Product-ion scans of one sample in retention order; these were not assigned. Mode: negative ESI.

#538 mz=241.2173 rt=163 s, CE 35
<pre>
* Mz 51.6563 Int 65
* Mz 57.7513 Int 67
* Mz 63.4344 Int 73
* Mz 91.0758 Int 102
* Mz 140.6282 Int 73
* Mz 241.2178 Int 999
</pre>

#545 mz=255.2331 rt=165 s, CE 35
<pre>
* Mz 255.2333 Int 999
</pre>

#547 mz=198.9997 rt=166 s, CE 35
<pre>
* Mz 58.9927 Int 264
* Mz 68.9946 Int 327
* Mz 91.0774 Int 75
* Mz 128.9962 Int 999
* Mz 135.0445 Int 75
* Mz 146.9867 Int 108
* Mz 155.0166 Int 197
* Mz 163.0146 Int 67
</pre>

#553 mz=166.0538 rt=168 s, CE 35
<pre>
* Mz 68.9947 Int 29
* Mz 79.9563 Int 374
* Mz 80.9642 Int 36
* Mz 166.0537 Int 999
</pre>

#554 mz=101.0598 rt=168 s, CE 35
<pre>
* Mz 56.9946 Int 18
* Mz 60.0080 Int 5
* Mz 60.9920 Int 27
* Mz 101.0598 Int 999
</pre>

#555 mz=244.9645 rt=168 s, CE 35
<pre>
* Mz 59.0127 Int 194
* Mz 60.9920 Int 999
* Mz 108.9851 Int 127
* Mz 149.9003 Int 144
* Mz 166.0530 Int 166
* Mz 242.0746 Int 136
</pre>

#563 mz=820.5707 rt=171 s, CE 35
<pre>
* Mz 65.9959 Int 65
* Mz 78.9579 Int 305
* Mz 91.0784 Int 396
* Mz 105.1343 Int 79
* Mz 125.0001 Int 389
* Mz 211.7904 Int 76
* Mz 224.1999 Int 79
* Mz 255.2332 Int 841
* Mz 281.2484 Int 999
* Mz 429.6794 Int 94
* Mz 469.2293 Int 95
* Mz 666.0372 Int 86
* Mz 746.6202 Int 90
</pre>

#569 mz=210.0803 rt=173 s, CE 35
<pre>
* Mz 79.9563 Int 53
* Mz 166.0539 Int 999
</pre>

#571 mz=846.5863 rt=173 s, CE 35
<pre>
* Mz 78.9579 Int 226
* Mz 91.0775 Int 511
* Mz 109.1424 Int 94
* Mz 125.0002 Int 314
* Mz 164.9168 Int 88
* Mz 243.9732 Int 103
* Mz 263.0856 Int 100
* Mz 264.0126 Int 99
* Mz 279.2329 Int 188
* Mz 281.2486 Int 999
* Mz 700.5811 Int 101
* Mz 718.5106 Int 108
</pre>

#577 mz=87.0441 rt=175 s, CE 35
<pre>
* Mz 87.0076 Int 90
* Mz 87.0441 Int 999
</pre>

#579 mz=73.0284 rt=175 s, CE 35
<pre>
* Mz 63.7492 Int 12
* Mz 66.7093 Int 13
* Mz 73.0284 Int 999
</pre>

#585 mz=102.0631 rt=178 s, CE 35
<pre>
* Mz 50.9954 Int 20
* Mz 57.0335 Int 23
* Mz 58.9437 Int 26
* Mz 60.9920 Int 822
* Mz 68.8981 Int 23
* Mz 91.0773 Int 34
* Mz 102.0632 Int 999
</pre>

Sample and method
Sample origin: Mus musculus
Instrument: Thermo Q Exactive Orbitrap
This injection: material: primary NK cells from spleen; treatment: IL-2 and IL-15 stimulation
Study: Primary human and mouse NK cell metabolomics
